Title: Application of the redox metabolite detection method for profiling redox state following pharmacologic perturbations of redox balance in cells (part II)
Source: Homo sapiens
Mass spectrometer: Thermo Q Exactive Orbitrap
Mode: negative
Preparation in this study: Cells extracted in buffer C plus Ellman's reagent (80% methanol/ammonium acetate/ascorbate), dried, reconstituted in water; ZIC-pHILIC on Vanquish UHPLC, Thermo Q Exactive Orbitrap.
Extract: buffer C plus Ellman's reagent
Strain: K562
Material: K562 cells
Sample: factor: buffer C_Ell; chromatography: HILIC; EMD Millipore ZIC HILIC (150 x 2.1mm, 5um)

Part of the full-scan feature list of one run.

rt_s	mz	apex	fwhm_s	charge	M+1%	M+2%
193	322.908	7.6e5	37	1	20	-
193	448.966	5.5e5	47	1	22	-
193	685.205	4.3e5	48	1	43	17
193	175.025	3.5e5	101	-	-	-
193	378.989	2.7e5	15	-	-	-
193	127.030	2.6e5	11	-	-	-
193	112.052	2.1e5	93	-	-	-
193	288.109	1.6e5	18	1	17	-
193	415.024	1.5e5	15	-	-	-
193	376.035	1.4e5	13	-	-	-
193	151.001	9.1e4	24	-	-	-
193	199.983	7.9e4	15	-	-	-
193	564.138	7.0e4	11	-	-	-
193	283.256	6.9e4	6	-	-	-
193	320.881	6.7e4	14	-	-	-
193	249.150	6.0e4	13	-	-	-
193	379.144	6.0e4	26	-	-	-
195	176.039	6.9e5	15	-	-	-
195	290.979	2.7e5	18	1	13	10
195	353.027	1.5e5	11	-	-	-
195	490.883	1.3e5	25	-	-	-
195	163.062	1.1e5	82	-	-	-
195	135.002	7.8e4	11	-	-	-
195	533.993	6.1e4	12	-	-	-
195	255.114	5.5e4	6	-	-	-
197	107.991	7.1e5	9	-	-	-
197	639.198	7.4e4	30	-	-	-
197	371.067	5.6e4	13	-	-	-
197	320.913	5.5e4	6	-	-	-
198	462.900	1.5e5	25	-	-	-
199	122.991	9.9e5	9	-	-	-
199	152.971	8.9e5	28	-	-	-
199	81.046	7.5e5	43	-	-	-
199	396.999	5.7e5	28	-	-	-
199	151.964	5.5e5	28	-	-	-
199	260.923	5.2e5	14	-	-	-
199	480.892	2.4e5	19	1	19	20
199	342.599	2.2e5	28	-	-	-
199	211.062	2.0e5	11	-	-	-
199	144.067	1.6e5	19	-	-	-
199	242.013	1.3e5	9	-	-	-
199	177.997	1.1e5	17	-	-	-
199	147.030	9.0e4	13	-	-	-
199	373.085	8.7e4	11	-	-	-
199	161.046	7.4e4	9	-	-	-
199	98.025	6.6e4	32	-	-	-
199	253.145	5.4e4	6	-	-	-
200	335.017	6.4e4	15	-	-	-
201	392.987	4.7e5	14	1	15	-
201	270.008	2.1e5	16	-	-	-
201	179.001	2.0e5	11	-	-	-
201	363.109	1.9e5	17	-	-	-
201	121.983	1.8e5	60	-	-	-
201	239.060	1.2e5	10	-	-	-
201	168.013	1.2e5	15	-	-	-
201	101.024	1.2e5	13	-	-	-
201	262.919	1.1e5	13	-	-	-
201	493.998	1.1e5	10	-	-	-
201	232.119	1.0e5	17	-	-	-
201	123.999	9.8e4	9	-	-	-
201	96.977	6.6e4	11	-	-	-
201	324.904	5.7e4	9	-	-	-
203	308.116	5.1e5	28	1	8	-
203	167.989	4.7e5	19	-	-	-
203	229.135	3.3e5	34	1	26	-
203	179.989	3.0e5	82	-	-	-
203	204.981	2.6e5	9	-	-	-
203	178.984	2.4e5	19	-	-	-
203	117.019	2.3e5	28	-	-	-
203	267.091	2.2e5	23	-	-	-
203	465.901	1.5e5	8	-	-	-
203	575.093	1.3e5	12	1	36	-
203	672.911	1.2e5	9	-	-	-
203	558.836	1.1e5	16	-	-	-
203	398.003	1.1e5	16	-	-	-
203	125.024	1.1e5	13	-	-	-
203	99.009	1.0e5	39	-	-	-
203	224.986	8.4e4	12	-	-	-
203	271.985	7.5e4	4	-	-	-
203	354.962	6.4e4	4	-	-	-
203	257.030	5.8e4	11	-	-	-
205	143.108	8.1e5	54	-	-	-
205	398.953	7.0e5	20	1	23	46
205	150.986	5.8e5	19	-	-	-
205	216.933	3.6e5	34	-	-	-
205	200.966	2.8e5	19	-	-	-
205	168.966	2.5e5	22	-	-	-
205	191.020	2.3e5	26	-	-	-
205	297.048	2.1e5	60	-	-	-
205	161.009	1.7e5	9	-	-	-
205	309.108	1.4e5	23	-	-	-
205	694.895	1.0e5	9	-	-	-
205	301.996	9.7e4	3	-	-	-
208	145.051	3.1e5	13	-	-	-
208	89.024	3.0e5	93	-	-	-
208	167.994	1.9e5	15	-	-	-
208	133.058	1.7e5	11	-	-	-
208	267.124	1.4e5	30	-	-	-
208	264.161	1.4e5	5	-	-	-
208	414.921	1.1e5	4	-	-	-
